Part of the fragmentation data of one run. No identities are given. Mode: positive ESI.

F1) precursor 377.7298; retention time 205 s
Product m/z & int \\
116.041 & 119 \\
116.071 & 852 \\
118.081 & 149 \\
169.133 & 762 \\
171.115 & 119 \\
181.111 & 121 \\
183.150 & 180 \\
194.104 & 130 \\
195.144 & 242 \\
197.105 & 180 \\
197.129 & 572 \\
198.131 & 152 \\
208.138 & 123 \\
217.129 & 301 \\
223.147 & 170 \\
229.153 & 960 \\
230.159 & 240 \\
231.169 & 123 \\
235.109 & 117 \\
263.103 & 215 \\
263.136 & 570 \\
264.125 & 203 \\
282.189 & 196 \\
284.130 & 169 \\
290.144 & 414 \\
294.193 & 117 \\
296.194 & 999 \\
297.198 & 207 \\
316.140 & 123 \\
318.134 & 139 \\
326.171 & 121 \\
344.184 & 128 \\
360.188 & 423 \\
365.260 & 227 \\
367.245 & 121 \\
376.163 & 299 \\

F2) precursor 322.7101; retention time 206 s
Product m/z & int \\
86.099 & 186 \\
95.062 & 186 \\
116.068 & 933 \\
117.068 & 224 \\
146.104 & 227 \\
151.127 & 265 \\
162.091 & 719 \\
163.126 & 158 \\
178.103 & 189 \\
178.134 & 999 \\
179.077 & 129 \\
179.125 & 243 \\
189.091 & 142 \\
196.019 & 164 \\
206.125 & 252 \\
217.138 & 107 \\
222.148 & 107 \\
234.114 & 151 \\
234.145 & 173 \\
255.110 & 249 \\
258.193 & 145 \\
259.046 & 192 \\
271.140 & 158 \\
278.175 & 161 \\
279.169 & 132 \\
290.094 & 110 \\
291.213 & 375 \\
294.183 & 132 \\
302.185 & 110 \\
319.168 & 183 \\
319.217 & 759 \\
320.229 & 142 \\
320.923 & 132 \\
321.087 & 139 \\
321.126 & 567 \\
321.186 & 315 \\

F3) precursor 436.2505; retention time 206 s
Product m/z & int \\
86.098 & 160 \\
116.074 & 274 \\
118.073 & 182 \\
118.089 & 836 \\
120.080 & 120 \\
169.098 & 275 \\
169.132 & 163 \\
178.132 & 114 \\
183.149 & 120 \\
185.165 & 799 \\
199.110 & 250 \\
211.142 & 108 \\
212.152 & 144 \\
213.159 & 728 \\
217.136 & 314 \\
227.105 & 502 \\
228.111 & 108 \\
229.118 & 287 \\
229.157 & 316 \\
237.137 & 148 \\
244.123 & 211 \\
245.126 & 151 \\
247.122 & 160 \\
284.193 & 393 \\
296.170 & 123 \\
298.158 & 115 \\
315.197 & 106 \\
316.162 & 199 \\
322.164 & 124 \\
326.176 & 290 \\
327.170 & 190 \\
342.176 & 117 \\
344.178 & 999 \\
361.182 & 117 \\
377.658 & 115 \\
413.213 & 108 \\

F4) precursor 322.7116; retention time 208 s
Product m/z & int \\
86.096 & 96 \\
87.101 & 81 \\
110.074 & 88 \\
115.970 & 116 \\
116.044 & 88 \\
116.067 & 691 \\
152.128 & 106 \\
162.093 & 69 \\
164.085 & 74 \\
165.129 & 84 \\
172.151 & 112 \\
176.118 & 91 \\
178.046 & 91 \\
178.134 & 999 \\
179.135 & 126 \\
189.106 & 144 \\
206.121 & 91 \\
211.147 & 65 \\
223.151 & 146 \\
229.156 & 91 \\
234.023 & 116 \\
235.126 & 98 \\
240.125 & 109 \\
241.017 & 117 \\
246.190 & 65 \\
262.154 & 112 \\
276.189 & 68 \\
277.188 & 103 \\
291.214 & 258 \\
293.187 & 91 \\
302.194 & 65 \\
319.210 & 541 \\
320.214 & 213 \\
321.093 & 106 \\
321.124 & 84 \\
321.192 & 63 \\

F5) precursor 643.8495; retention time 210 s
Product m/z & int \\
180.101 & 106 \\
183.151 & 157 \\
186.126 & 110 \\
199.109 & 135 \\
211.138 & 146 \\
215.136 & 140 \\
216.124 & 152 \\
217.120 & 301 \\
223.150 & 114 \\
226.124 & 187 \\
227.101 & 335 \\
229.153 & 474 \\
230.160 & 106 \\
243.135 & 117 \\
244.125 & 290 \\
245.118 & 261 \\
251.142 & 107 \\
259.147 & 139 \\
263.146 & 124 \\
279.096 & 118 \\
319.208 & 135 \\
321.145 & 140 \\
326.206 & 340 \\
327.216 & 120 \\
330.213 & 169 \\
342.166 & 125 \\
344.181 & 999 \\
345.185 & 205 \\
414.202 & 122 \\
455.252 & 112 \\
529.341 & 110 \\
583.327 & 331 \\
584.312 & 136 \\
641.344 & 110 \\
642.309 & 166 \\
642.341 & 172 \\

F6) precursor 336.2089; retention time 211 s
Product m/z & int \\
86.097 & 276 \\
87.100 & 109 \\
120.081 & 929 \\
121.088 & 65 \\
126.048 & 42 \\
132.104 & 999 \\
133.097 & 42 \\
154.055 & 40 \\
157.085 & 54 \\
167.121 & 264 \\
171.151 & 358 \\
172.143 & 42 \\
174.127 & 57 \\
182.128 & 42 \\
185.168 & 96 \\
195.093 & 50 \\
195.115 & 196 \\
197.126 & 106 \\
199.145 & 458 \\
200.150 & 76 \\
212.134 & 68 \\
217.135 & 237 \\
218.133 & 61 \\
245.125 & 77 \\
279.146 & 51 \\
279.174 & 185 \\
292.128 & 49 \\
292.151 & 62 \\
294.180 & 100 \\
296.188 & 225 \\
298.206 & 69 \\
308.143 & 44 \\
314.150 & 44 \\
314.180 & 96 \\

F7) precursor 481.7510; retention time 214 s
Product m/z & int \\
116.070 & 192 \\
120.081 & 932 \\
164.072 & 100 \\
169.101 & 110 \\
171.113 & 323 \\
185.162 & 146 \\
199.106 & 195 \\
213.125 & 153 \\
215.132 & 142 \\
217.133 & 207 \\
223.108 & 999 \\
224.108 & 209 \\
226.117 & 167 \\
227.107 & 410 \\
229.153 & 360 \\
244.129 & 126 \\
245.128 & 371 \\
246.122 & 159 \\
247.123 & 151 \\
260.083 & 87 \\
265.167 & 79 \\
268.163 & 162 \\
298.168 & 120 \\
311.185 & 80 \\
322.172 & 201 \\
326.172 & 300 \\
327.158 & 79 \\
342.180 & 85 \\
360.155 & 85 \\
367.290 & 89 \\
395.201 & 101 \\
415.231 & 276 \\
416.241 & 103 \\
423.238 & 89 \\
479.264 & 216 \\
479.299 & 139 \\

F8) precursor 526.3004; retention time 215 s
Product m/z & int \\
116.071 & 129 \\
130.065 & 62 \\
158.083 & 102 \\
169.079 & 89 \\
171.089 & 70 \\
172.090 & 53 \\
181.100 & 71 \\
199.090 & 48 \\
201.131 & 55 \\
213.090 & 51 \\
215.097 & 55 \\
215.138 & 476 \\
223.172 & 49 \\
227.156 & 133 \\
229.155 & 379 \\
230.168 & 51 \\
232.127 & 56 \\
235.144 & 94 \\
245.127 & 78 \\
246.120 & 48 \\
263.142 & 78 \\
268.146 & 81 \\
279.162 & 61 \\
282.159 & 56 \\
284.173 & 63 \\
302.144 & 65 \\
310.153 & 57 \\
312.170 & 230 \\
326.204 & 61 \\
395.224 & 205 \\
395.265 & 61 \\
396.230 & 104 \\
413.211 & 65 \\
524.224 & 61 \\
524.278 & 292 \\
526.305 & 999 \\

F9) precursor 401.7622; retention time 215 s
Product m/z & int \\
86.094 & 53 \\
98.100 & 43 \\
110.072 & 45 \\
116.070 & 152 \\
132.103 & 44 \\
136.070 & 70 \\
163.071 & 39 \\
166.058 & 72 \\
167.123 & 34 \\
168.042 & 32 \\
178.137 & 35 \\
183.141 & 65 \\
207.145 & 39 \\
213.101 & 34 \\
221.101 & 42 \\
223.160 & 59 \\
229.107 & 44 \\
229.156 & 999 \\
230.158 & 110 \\
233.137 & 65 \\
234.125 & 99 \\
236.137 & 38 \\
244.123 & 52 \\
249.089 & 31 \\
251.150 & 358 \\
252.127 & 42 \\
252.151 & 53 \\
261.131 & 102 \\
265.079 & 30 \\
279.142 & 39 \\
316.183 & 32 \\
364.232 & 117 \\
365.235 & 44 \\
376.196 & 52 \\
377.221 & 40 \\
401.768 & 43 \\

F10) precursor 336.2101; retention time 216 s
Product m/z & int \\
86.096 & 195 \\
93.069 & 215 \\
101.079 & 233 \\
120.057 & 209 \\
120.081 & 883 \\
121.078 & 181 \\
126.054 & 301 \\
130.048 & 294 \\
132.056 & 260 \\
132.102 & 715 \\
133.108 & 243 \\
143.115 & 178 \\
167.055 & 270 \\
169.113 & 181 \\
171.118 & 144 \\
171.152 & 999 \\
186.084 & 171 \\
195.121 & 253 \\
196.102 & 150 \\
199.146 & 359 \\
207.116 & 195 \\
217.246 & 137 \\
227.104 & 175 \\
229.156 & 212 \\
237.109 & 147 \\
237.137 & 144 \\
246.118 & 263 \\
248.133 & 161 \\
263.136 & 280 \\
279.177 & 226 \\
289.129 & 181 \\
293.166 & 209 \\
296.197 & 534 \\
314.194 & 219 \\
318.157 & 178 \\
334.183 & 147 \\

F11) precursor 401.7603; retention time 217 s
Product m/z & int \\
84.075 & 85 \\
104.051 & 66 \\
114.002 & 70 \\
116.072 & 233 \\
118.084 & 69 \\
133.062 & 82 \\
166.058 & 169 \\
167.059 & 75 \\
178.131 & 84 \\
183.103 & 70 \\
183.141 & 66 \\
187.093 & 67 \\
211.137 & 108 \\
213.124 & 126 \\
229.155 & 999 \\
230.147 & 71 \\
234.115 & 117 \\
237.063 & 112 \\
244.138 & 66 \\
247.124 & 68 \\
249.095 & 228 \\
251.090 & 68 \\
251.152 & 294 \\
253.127 & 73 \\
255.146 & 68 \\
261.135 & 88 \\
281.203 & 71 \\
284.199 & 79 \\
310.170 & 93 \\
344.178 & 80 \\
362.181 & 99 \\
364.237 & 108 \\
376.181 & 123 \\
386.157 & 66 \\
399.228 & 83 \\
400.247 & 115 \\

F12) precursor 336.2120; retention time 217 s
Product m/z & int \\
91.058 & 120 \\
113.090 & 261 \\
120.080 & 999 \\
121.089 & 221 \\
126.046 & 110 \\
132.064 & 291 \\
132.100 & 693 \\
133.104 & 291 \\
156.114 & 251 \\
171.131 & 256 \\
171.156 & 311 \\
195.115 & 176 \\
195.148 & 135 \\
197.128 & 266 \\
199.145 & 738 \\
200.135 & 216 \\
207.077 & 236 \\
209.102 & 311 \\
214.140 & 196 \\
217.128 & 221 \\
224.104 & 236 \\
233.078 & 166 \\
244.107 & 141 \\
245.124 & 341 \\
247.105 & 221 \\
263.139 & 251 \\
267.133 & 201 \\
279.146 & 216 \\
284.183 & 151 \\
294.190 & 407 \\
294.225 & 326 \\
296.069 & 186 \\
296.206 & 306 \\
316.052 & 196 \\
327.175 & 181 \\

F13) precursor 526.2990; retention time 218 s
Product m/z & int \\
116.071 & 209 \\
136.077 & 163 \\
158.068 & 106 \\
169.131 & 119 \\
171.088 & 215 \\
181.061 & 108 \\
181.098 & 213 \\
183.156 & 122 \\
197.123 & 151 \\
211.129 & 176 \\
215.139 & 436 \\
221.140 & 121 \\
223.160 & 106 \\
227.150 & 154 \\
229.154 & 999 \\
230.116 & 194 \\
236.136 & 206 \\
238.123 & 173 \\
244.124 & 198 \\
245.127 & 178 \\
264.131 & 314 \\
286.133 & 143 \\
312.170 & 239 \\
325.186 & 144 \\
344.188 & 107 \\
370.155 & 110 \\
371.209 & 112 \\
395.210 & 139 \\
396.230 & 139 \\
399.213 & 130 \\
414.218 & 178 \\
429.233 & 137 \\
524.286 & 150 \\
524.309 & 125 \\
524.350 & 140 \\
526.294 & 368 \\

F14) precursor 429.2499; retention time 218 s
Product m/z & int \\
116.070 & 301 \\
132.071 & 99 \\
132.102 & 65 \\
158.087 & 101 \\
159.093 & 56 \\
168.065 & 60 \\
171.095 & 58 \\
171.124 & 88 \\
174.047 & 76 \\
174.106 & 62 \\
187.036 & 60 \\
195.107 & 90 \\
196.126 & 61 \\
198.107 & 55 \\
211.148 & 64 \\
215.136 & 149 \\
227.152 & 167 \\
228.153 & 95 \\
229.154 & 886 \\
230.157 & 88 \\
235.110 & 55 \\
238.190 & 55 \\
243.125 & 55 \\
244.132 & 122 \\
245.134 & 80 \\
246.153 & 77 \\
263.149 & 62 \\
271.110 & 208 \\
296.149 & 60 \\
298.177 & 397 \\
299.107 & 437 \\
299.183 & 89 \\
308.135 & 60 \\
308.165 & 66 \\
316.158 & 302 \\
429.249 & 999 \\

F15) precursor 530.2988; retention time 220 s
Product m/z & int \\
86.093 & 51 \\
116.073 & 108 \\
120.080 & 125 \\
121.084 & 52 \\
132.104 & 65 \\
172.114 & 48 \\
173.130 & 65 \\
185.108 & 34 \\
199.110 & 40 \\
199.148 & 97 \\
200.146 & 37 \\
215.141 & 96 \\
217.127 & 48 \\
223.107 & 106 \\
227.112 & 84 \\
227.189 & 37 \\
229.087 & 52 \\
229.156 & 999 \\
230.166 & 100 \\
244.132 & 85 \\
255.108 & 96 \\
256.119 & 50 \\
263.145 & 51 \\
273.124 & 37 \\
273.159 & 141 \\
283.102 & 89 \\
293.134 & 34 \\
299.158 & 34 \\
299.180 & 38 \\
301.156 & 54 \\
302.141 & 63 \\
316.175 & 49 \\
365.217 & 34 \\
380.152 & 41 \\
429.210 & 36 \\
530.295 & 316 \\

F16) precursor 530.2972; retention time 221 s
Product m/z & int \\
116.072 & 125 \\
120.082 & 104 \\
136.080 & 78 \\
155.081 & 164 \\
183.115 & 83 \\
184.070 & 69 \\
185.171 & 108 \\
195.113 & 67 \\
203.077 & 51 \\
205.099 & 68 \\
213.164 & 98 \\
215.100 & 65 \\
215.142 & 366 \\
217.132 & 74 \\
223.161 & 50 \\
226.117 & 54 \\
227.117 & 57 \\
228.112 & 52 \\
229.155 & 999 \\
230.159 & 63 \\
233.150 & 82 \\
244.135 & 317 \\
245.118 & 229 \\
272.143 & 73 \\
284.110 & 78 \\
302.153 & 100 \\
325.193 & 67 \\
339.136 & 50 \\
365.193 & 50 \\
376.225 & 62 \\
379.130 & 50 \\
399.186 & 62 \\
422.223 & 77 \\
487.169 & 51 \\
528.321 & 65 \\
530.293 & 286 \\

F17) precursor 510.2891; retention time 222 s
Product m/z & int \\
86.094 & 204 \\
94.022 & 95 \\
98.092 & 89 \\
116.068 & 344 \\
151.062 & 105 \\
183.147 & 114 \\
184.151 & 99 \\
189.124 & 95 \\
197.126 & 99 \\
199.102 & 95 \\
206.134 & 141 \\
215.124 & 213 \\
223.101 & 110 \\
223.131 & 98 \\
229.151 & 699 \\
231.104 & 111 \\
233.130 & 173 \\
245.116 & 239 \\
246.123 & 104 \\
247.135 & 138 \\
254.146 & 146 \\
263.145 & 116 \\
282.139 & 783 \\
283.140 & 290 \\
294.183 & 99 \\
326.140 & 92 \\
326.203 & 177 \\
343.127 & 101 \\
358.215 & 102 \\
367.232 & 198 \\
395.226 & 999 \\
396.231 & 243 \\
397.238 & 140 \\
440.226 & 138 \\
508.238 & 158 \\
510.290 & 311 \\

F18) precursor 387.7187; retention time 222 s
Product m/z & int \\
90.055 & 77 \\
110.074 & 99 \\
116.075 & 123 \\
118.071 & 78 \\
130.068 & 99 \\
132.083 & 92 \\
132.103 & 77 \\
152.072 & 90 \\
163.068 & 77 \\
166.073 & 88 \\
183.149 & 77 \\
186.092 & 78 \\
187.095 & 118 \\
200.144 & 81 \\
215.140 & 183 \\
217.132 & 115 \\
222.133 & 95 \\
229.156 & 999 \\
230.125 & 108 \\
230.154 & 342 \\
245.137 & 156 \\
269.192 & 123 \\
271.173 & 171 \\
272.125 & 97 \\
273.075 & 81 \\
281.078 & 81 \\
286.136 & 82 \\
297.184 & 96 \\
302.125 & 82 \\
302.158 & 211 \\
312.226 & 114 \\
322.672 & 97 \\
327.133 & 82 \\
328.237 & 81 \\
359.135 & 102 \\
386.203 & 87 \\

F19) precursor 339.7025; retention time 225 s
Product m/z & int \\
86.099 & 75 \\
105.029 & 22 \\
107.045 & 28 \\
116.071 & 999 \\
162.094 & 28 \\
167.072 & 26 \\
167.117 & 22 \\
183.074 & 25 \\
183.097 & 52 \\
183.139 & 23 \\
185.077 & 30 \\
185.107 & 94 \\
194.110 & 27 \\
195.103 & 30 \\
212.117 & 595 \\
213.122 & 43 \\
218.128 & 24 \\
223.068 & 22 \\
223.091 & 32 \\
225.107 & 22 \\
228.077 & 25 \\
231.141 & 22 \\
233.124 & 22 \\
240.115 & 42 \\
241.122 & 36 \\
258.051 & 28 \\
266.127 & 36 \\
268.095 & 36 \\
280.181 & 93 \\
283.147 & 28 \\
307.145 & 27 \\
308.177 & 31 \\
325.203 & 159 \\
326.200 & 53 \\
337.106 & 26 \\
338.198 & 45 \\

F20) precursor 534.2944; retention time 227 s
Product m/z & int \\
86.096 & 54 \\
102.052 & 40 \\
116.073 & 91 \\
120.078 & 50 \\
121.086 & 43 \\
136.075 & 54 \\
167.116 & 47 \\
169.146 & 36 \\
199.110 & 51 \\
209.093 & 52 \\
213.136 & 55 \\
213.160 & 130 \\
215.141 & 165 \\
216.146 & 54 \\
222.060 & 39 \\
229.155 & 380 \\
235.119 & 40 \\
241.155 & 109 \\
244.130 & 91 \\
245.116 & 999 \\
246.121 & 95 \\
247.114 & 37 \\
253.135 & 72 \\
286.175 & 61 \\
304.162 & 39 \\
326.176 & 38 \\
326.210 & 42 \\
342.184 & 56 \\
385.213 & 37 \\
387.229 & 39 \\
427.249 & 39 \\
516.277 & 45 \\
531.266 & 49 \\
531.295 & 74 \\
532.317 & 83 \\
534.288 & 63 \\

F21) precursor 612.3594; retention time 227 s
Product m/z & int \\
86.102 & 116 \\
118.087 & 171 \\
166.092 & 112 \\
171.153 & 367 \\
183.147 & 172 \\
195.112 & 194 \\
197.128 & 114 \\
199.144 & 254 \\
215.141 & 112 \\
227.101 & 329 \\
229.113 & 127 \\
229.158 & 334 \\
230.114 & 695 \\
240.135 & 112 \\
244.126 & 240 \\
245.114 & 999 \\
253.198 & 112 \\
263.145 & 139 \\
298.211 & 310 \\
299.216 & 136 \\
301.147 & 174 \\
302.147 & 132 \\
314.186 & 114 \\
342.188 & 169 \\
343.189 & 116 \\
344.179 & 563 \\
383.233 & 217 \\
395.253 & 168 \\
413.211 & 121 \\
428.259 & 118 \\
429.209 & 112 \\
455.271 & 130 \\
472.291 & 144 \\
473.233 & 120 \\
583.326 & 148 \\
584.321 & 118 \\

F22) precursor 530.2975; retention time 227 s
Product m/z & int \\
116.072 & 220 \\
127.084 & 115 \\
147.077 & 77 \\
181.086 & 152 \\
183.150 & 86 \\
184.154 & 102 \\
187.094 & 86 \\
196.123 & 80 \\
198.075 & 79 \\
215.137 & 122 \\
216.135 & 185 \\
229.153 & 999 \\
230.150 & 105 \\
244.105 & 105 \\
244.128 & 215 \\
245.128 & 143 \\
245.190 & 78 \\
263.141 & 118 \\
270.177 & 120 \\
278.116 & 79 \\
284.150 & 136 \\
285.144 & 79 \\
293.145 & 79 \\
300.147 & 115 \\
302.152 & 117 \\
303.156 & 117 \\
328.172 & 77 \\
330.198 & 115 \\
348.184 & 117 \\
356.143 & 79 \\
440.266 & 85 \\
464.736 & 88 \\
473.286 & 79 \\
521.301 & 80 \\
527.263 & 94 \\
530.303 & 459 \\

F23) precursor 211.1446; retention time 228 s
Product m/z & int \\
164.101 & 49 \\
168.076 & 33 \\
183.142 & 53 \\
183.162 & 50 \\
209.167 & 78 \\
211.147 & 999 \\

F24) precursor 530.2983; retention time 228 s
Product m/z & int \\
108.052 & 46 \\
116.070 & 172 \\
155.083 & 50 \\
170.060 & 56 \\
182.158 & 52 \\
193.111 & 60 \\
195.114 & 124 \\
198.095 & 50 \\
209.099 & 54 \\
213.163 & 51 \\
215.082 & 49 \\
215.141 & 53 \\
226.124 & 78 \\
229.154 & 999 \\
230.156 & 126 \\
231.925 & 47 \\
244.133 & 179 \\
245.111 & 59 \\
245.131 & 62 \\
255.100 & 46 \\
278.059 & 48 \\
292.170 & 54 \\
299.153 & 47 \\
302.151 & 117 \\
313.113 & 55 \\
319.209 & 53 \\
323.169 & 49 \\
359.676 & 55 \\
360.196 & 129 \\
374.153 & 53 \\
376.222 & 85 \\
397.194 & 55 \\
409.282 & 70 \\
439.283 & 48 \\
474.174 & 48 \\
530.298 & 338 \\

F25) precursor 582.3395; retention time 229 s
Product m/z & int \\
116.072 & 109 \\
120.081 & 146 \\
147.075 & 59 \\
154.086 & 93 \\
155.081 & 64 \\
183.147 & 185 \\
211.145 & 159 \\
215.136 & 55 \\
217.128 & 81 \\
223.145 & 59 \\
227.100 & 67 \\
227.116 & 72 \\
229.153 & 315 \\
230.115 & 112 \\
231.119 & 172 \\
232.129 & 74 \\
244.129 & 999 \\
245.134 & 146 \\
259.119 & 165 \\
279.137 & 62 \\
302.151 & 80 \\
326.206 & 225 \\
340.185 & 62 \\
354.173 & 71 \\
356.168 & 56 \\
360.197 & 80 \\
372.226 & 67 \\
376.195 & 58 \\
440.243 & 124 \\
455.259 & 61 \\
469.249 & 60 \\
553.341 & 107 \\
554.344 & 81 \\
567.316 & 58 \\
579.224 & 130 \\
580.251 & 56 \\

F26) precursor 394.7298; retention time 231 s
Product m/z & int \\
116.073 & 141 \\
132.110 & 92 \\
170.050 & 81 \\
173.091 & 81 \\
182.120 & 110 \\
188.074 & 60 \\
194.106 & 151 \\
197.123 & 79 \\
211.090 & 72 \\
218.060 & 58 \\
220.142 & 67 \\
223.146 & 999 \\
224.153 & 150 \\
229.147 & 122 \\
230.160 & 72 \\
231.162 & 66 \\
232.122 & 56 \\
236.150 & 61 \\
244.137 & 61 \\
251.158 & 76 \\
261.174 & 67 \\
269.144 & 276 \\
270.137 & 145 \\
273.103 & 71 \\
279.090 & 88 \\
279.137 & 538 \\
280.147 & 66 \\
287.106 & 64 \\
296.098 & 92 \\
296.197 & 67 \\
316.161 & 56 \\
331.170 & 67 \\
350.206 & 216 \\
351.201 & 58 \\
370.218 & 81 \\
378.208 & 77 \\

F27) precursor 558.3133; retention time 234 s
Product m/z & int \\
116.067 & 437 \\
120.083 & 246 \\
136.076 & 223 \\
163.046 & 249 \\
169.139 & 259 \\
175.084 & 291 \\
183.111 & 220 \\
195.107 & 378 \\
209.087 & 223 \\
211.143 & 252 \\
215.149 & 443 \\
217.117 & 288 \\
217.141 & 226 \\
227.100 & 291 \\
227.126 & 207 \\
229.154 & 989 \\
236.139 & 879 \\
237.123 & 508 \\
239.178 & 252 \\
245.111 & 582 \\
245.188 & 294 \\
254.163 & 220 \\
257.132 & 242 \\
263.143 & 365 \\
264.134 & 902 \\
265.140 & 255 \\
284.137 & 249 \\
323.203 & 204 \\
344.184 & 320 \\
360.194 & 999 \\
409.232 & 230 \\
415.214 & 298 \\
428.240 & 233 \\
429.062 & 213 \\
444.165 & 233 \\
485.257 & 210 \\

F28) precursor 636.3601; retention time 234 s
Product m/z & int \\
116.071 & 483 \\
120.082 & 274 \\
166.086 & 999 \\
171.153 & 319 \\
178.139 & 387 \\
183.150 & 586 \\
195.109 & 316 \\
217.131 & 796 \\
227.106 & 264 \\
228.107 & 345 \\
229.153 & 780 \\
230.152 & 255 \\
234.111 & 293 \\
244.127 & 812 \\
245.115 & 541 \\
261.117 & 277 \\
263.117 & 255 \\
265.155 & 541 \\
287.202 & 306 \\
292.114 & 329 \\
296.194 & 461 \\
300.140 & 380 \\
305.143 & 245 \\
314.190 & 309 \\
326.211 & 680 \\
342.174 & 583 \\
343.191 & 258 \\
358.200 & 332 \\
377.226 & 367 \\
427.274 & 329 \\
455.254 & 345 \\
491.231 & 255 \\
492.254 & 332 \\
521.292 & 258 \\
583.314 & 400 \\
584.326 & 409 \\

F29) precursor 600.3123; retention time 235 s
Product m/z & int \\
110.074 & 114 \\
116.063 & 186 \\
123.046 & 99 \\
133.087 & 120 \\
183.153 & 131 \\
211.154 & 260 \\
227.100 & 226 \\
229.152 & 999 \\
230.115 & 308 \\
244.132 & 246 \\
245.129 & 189 \\
247.082 & 123 \\
247.116 & 469 \\
253.131 & 113 \\
263.130 & 178 \\
275.108 & 311 \\
295.128 & 102 \\
308.187 & 105 \\
326.204 & 158 \\
360.188 & 213 \\
361.197 & 186 \\
366.250 & 110 \\
372.135 & 134 \\
372.169 & 106 \\
372.221 & 100 \\
374.185 & 100 \\
376.188 & 154 \\
383.228 & 144 \\
384.236 & 103 \\
439.192 & 110 \\
485.185 & 96 \\
485.256 & 283 \\
487.298 & 100 \\
583.327 & 120 \\
597.352 & 133 \\
600.316 & 229 \\

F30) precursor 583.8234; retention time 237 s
Product m/z & int \\
114.086 & 106 \\
118.081 & 53 \\
183.151 & 50 \\
195.119 & 82 \\
197.149 & 50 \\
199.108 & 50 \\
207.117 & 54 \\
213.163 & 252 \\
217.135 & 88 \\
227.105 & 318 \\
228.107 & 82 \\
229.122 & 110 \\
229.154 & 229 \\
230.117 & 75 \\
241.115 & 64 \\
241.154 & 307 \\
244.132 & 74 \\
245.130 & 227 \\
246.133 & 61 \\
247.131 & 79 \\
263.141 & 95 \\
326.171 & 51 \\
329.181 & 55 \\
342.174 & 153 \\
343.189 & 66 \\
344.182 & 999 \\
345.163 & 74 \\
345.189 & 143 \\
360.192 & 212 \\
361.203 & 69 \\
427.265 & 116 \\
455.212 & 65 \\
455.261 & 50 \\
455.274 & 63 \\
456.276 & 53 \\
469.261 & 79 \\

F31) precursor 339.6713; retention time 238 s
Product m/z & int \\
110.106 & 174 \\
116.071 & 602 \\
121.091 & 130 \\
130.046 & 181 \\
163.065 & 127 \\
166.123 & 250 \\
167.056 & 155 \\
171.107 & 209 \\
179.120 & 212 \\
181.130 & 108 \\
184.055 & 130 \\
192.055 & 155 \\
203.121 & 209 \\
208.071 & 124 \\
211.152 & 171 \\
212.103 & 136 \\
224.131 & 165 \\
229.102 & 187 \\
229.156 & 174 \\
231.116 & 117 \\
239.134 & 127 \\
240.047 & 86 \\
254.090 & 159 \\
258.063 & 999 \\
259.075 & 222 \\
259.103 & 171 \\
260.086 & 63 \\
283.094 & 101 \\
310.234 & 146 \\
311.141 & 82 \\
325.139 & 507 \\
326.151 & 168 \\
326.192 & 51 \\
327.134 & 235 \\

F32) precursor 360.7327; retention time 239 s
Product m/z & int \\
115.087 & 107 \\
143.087 & 86 \\
147.034 & 132 \\
147.077 & 288 \\
154.153 & 154 \\
165.105 & 82 \\
169.136 & 136 \\
171.081 & 113 \\
181.090 & 95 \\
185.168 & 136 \\
190.086 & 134 \\
191.108 & 103 \\
197.075 & 113 \\
200.137 & 92 \\
204.068 & 140 \\
226.105 & 97 \\
229.130 & 154 \\
244.129 & 999 \\
245.114 & 78 \\
246.129 & 88 \\
253.227 & 569 \\
254.233 & 257 \\
256.149 & 103 \\
257.153 & 130 \\
269.054 & 88 \\
281.125 & 90 \\
281.187 & 138 \\
281.222 & 633 \\
282.192 & 117 \\
282.222 & 99 \\
284.123 & 97 \\
295.111 & 136 \\
326.168 & 101 \\
342.167 & 113 \\
344.173 & 80 \\
359.176 & 88 \\

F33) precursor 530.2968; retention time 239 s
Product m/z & int \\
116.059 & 181 \\
116.076 & 357 \\
120.083 & 200 \\
159.045 & 152 \\
160.082 & 128 \\
162.084 & 135 \\
183.134 & 133 \\
191.117 & 125 \\
200.038 & 186 \\
212.083 & 128 \\
215.140 & 145 \\
217.136 & 138 \\
227.124 & 181 \\
229.154 & 999 \\
230.153 & 227 \\
237.071 & 135 \\
244.120 & 125 \\
247.114 & 142 \\
255.120 & 345 \\
257.098 & 193 \\
267.240 & 145 \\
283.104 & 372 \\
284.137 & 152 \\
299.201 & 179 \\
310.086 & 162 \\
313.176 & 186 \\
326.219 & 244 \\
349.192 & 191 \\
376.231 & 222 \\
380.160 & 142 \\
392.284 & 140 \\
396.231 & 130 \\
422.122 & 193 \\
437.154 & 133 \\
527.307 & 138 \\
530.301 & 777 \\

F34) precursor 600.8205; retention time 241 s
Product m/z & int \\
110.071 & 140 \\
136.049 & 109 \\
155.084 & 122 \\
159.090 & 98 \\
166.095 & 148 \\
172.102 & 109 \\
183.153 & 100 \\
214.099 & 107 \\
217.138 & 215 \\
227.104 & 101 \\
227.117 & 110 \\
229.153 & 999 \\
230.163 & 259 \\
233.131 & 138 \\
236.122 & 93 \\
242.078 & 101 \\
244.125 & 166 \\
249.165 & 94 \\
251.142 & 109 \\
252.139 & 107 \\
261.125 & 137 \\
279.142 & 95 \\
284.112 & 98 \\
314.202 & 101 \\
344.189 & 134 \\
348.206 & 143 \\
365.227 & 95 \\
369.192 & 109 \\
383.230 & 426 \\
384.239 & 167 \\
411.227 & 389 \\
412.231 & 134 \\
441.205 & 112 \\
455.757 & 98 \\
517.275 & 113 \\
531.287 & 112 \\

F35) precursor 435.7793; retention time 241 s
Product m/z & int \\
86.099 & 485 \\
120.086 & 193 \\
129.104 & 353 \\
142.115 & 203 \\
168.109 & 196 \\
173.125 & 371 \\
185.162 & 407 \\
187.145 & 350 \\
188.100 & 207 \\
196.144 & 218 \\
197.101 & 228 \\
199.091 & 182 \\
201.127 & 446 \\
211.143 & 185 \\
212.141 & 310 \\
213.167 & 442 \\
214.136 & 189 \\
221.155 & 275 \\
223.115 & 178 \\
227.154 & 203 \\
227.186 & 257 \\
228.176 & 185 \\
229.117 & 193 \\
230.117 & 193 \\
230.154 & 210 \\
235.108 & 228 \\
238.144 & 257 \\
290.120 & 239 \\
301.142 & 282 \\
318.178 & 999 \\
325.224 & 210 \\
327.174 & 293 \\
335.204 & 207 \\
339.197 & 185 \\
363.127 & 182 \\
384.303 & 207 \\

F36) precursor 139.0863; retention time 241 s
Product m/z & int \\
109.072 & 164 \\
121.073 & 351 \\
139.088 & 999 \\

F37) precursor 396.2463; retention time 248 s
Product m/z & int \\
110.066 & 84 \\
183.140 & 103 \\
185.108 & 112 \\
195.052 & 78 \\
197.133 & 59 \\
201.114 & 117 \\
212.120 & 343 \\
213.126 & 59 \\
215.138 & 135 \\
219.118 & 91 \\
222.119 & 66 \\
229.114 & 91 \\
229.155 & 999 \\
230.159 & 261 \\
231.160 & 69 \\
233.189 & 73 \\
237.094 & 124 \\
237.143 & 94 \\
249.141 & 68 \\
251.173 & 101 \\
252.116 & 59 \\
253.183 & 64 \\
263.160 & 59 \\
266.078 & 55 \\
276.113 & 96 \\
280.172 & 117 \\
281.144 & 62 \\
325.142 & 73 \\
325.202 & 249 \\
328.221 & 57 \\
350.140 & 62 \\
353.197 & 229 \\
355.134 & 62 \\
365.191 & 62 \\
376.223 & 94 \\
379.205 & 105 \\

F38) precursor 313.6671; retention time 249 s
Product m/z & int \\
116.071 & 357 \\
117.076 & 31 \\
130.027 & 21 \\
160.051 & 163 \\
161.035 & 24 \\
178.066 & 143 \\
183.149 & 57 \\
188.045 & 75 \\
189.047 & 25 \\
200.160 & 43 \\
203.177 & 23 \\
205.070 & 24 \\
206.056 & 206 \\
211.146 & 23 \\
212.145 & 24 \\
217.084 & 22 \\
218.888 & 20 \\
255.114 & 49 \\
273.073 & 59 \\
273.133 & 999 \\
274.137 & 149 \\
277.211 & 24 \\
295.223 & 21 \\
301.130 & 304 \\
302.133 & 64 \\

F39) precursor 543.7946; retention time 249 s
Product m/z & int \\
116.072 & 999 \\
139.097 & 61 \\
148.062 & 49 \\
166.126 & 74 \\
183.147 & 200 \\
207.107 & 87 \\
211.144 & 110 \\
212.144 & 52 \\
213.125 & 50 \\
215.135 & 185 \\
217.105 & 58 \\
217.132 & 189 \\
229.155 & 534 \\
230.157 & 113 \\
233.135 & 81 \\
253.123 & 53 \\
255.112 & 123 \\
261.129 & 96 \\
263.134 & 61 \\
287.141 & 98 \\
301.203 & 53 \\
308.179 & 67 \\
326.218 & 50 \\
337.224 & 49 \\
339.175 & 81 \\
357.133 & 53 \\
366.161 & 51 \\
366.200 & 49 \\
376.171 & 57 \\
376.205 & 64 \\
382.108 & 49 \\
394.301 & 63 \\
430.225 & 49 \\
475.211 & 62 \\
513.083 & 55 \\
533.239 & 55 \\

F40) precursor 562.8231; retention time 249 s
Product m/z & int \\
116.075 & 292 \\
118.085 & 723 \\
119.074 & 169 \\
171.149 & 551 \\
188.080 & 207 \\
191.093 & 197 \\
195.118 & 325 \\
199.106 & 404 \\
199.145 & 325 \\
215.137 & 186 \\
217.133 & 311 \\
227.094 & 240 \\
228.098 & 180 \\
229.123 & 169 \\
229.156 & 982 \\
232.139 & 166 \\
244.070 & 237 \\
244.126 & 172 \\
245.126 & 207 \\
249.103 & 199 \\
261.157 & 169 \\
279.126 & 164 \\
326.179 & 363 \\
342.169 & 341 \\
344.177 & 999 \\
345.192 & 333 \\
358.207 & 166 \\
396.671 & 177 \\
448.252 & 194 \\
463.741 & 169 \\
464.262 & 265 \\
467.263 & 166 \\
472.144 & 202 \\
472.292 & 248 \\
561.254 & 333 \\
561.315 & 186 \\

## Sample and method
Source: Staphylococcus pasteuri
MS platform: maXis
Study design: Staphylococcus strains isolated from healthy human skin were cultured and their extracts analysed by LC-MS/MS. The data were used to find non-ribosomal peptides (e.g. lugdunin) by matching spectra to genomes. Some extracts were cleaned with a phospholipid removal kit and others were not.
Material: bacterial culture supernatant extract
Medium: Tryptic Soy Broth
Setting: healthy human skin isolate
Extract: methanol
Data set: Staphylococcus healthy skin isolates
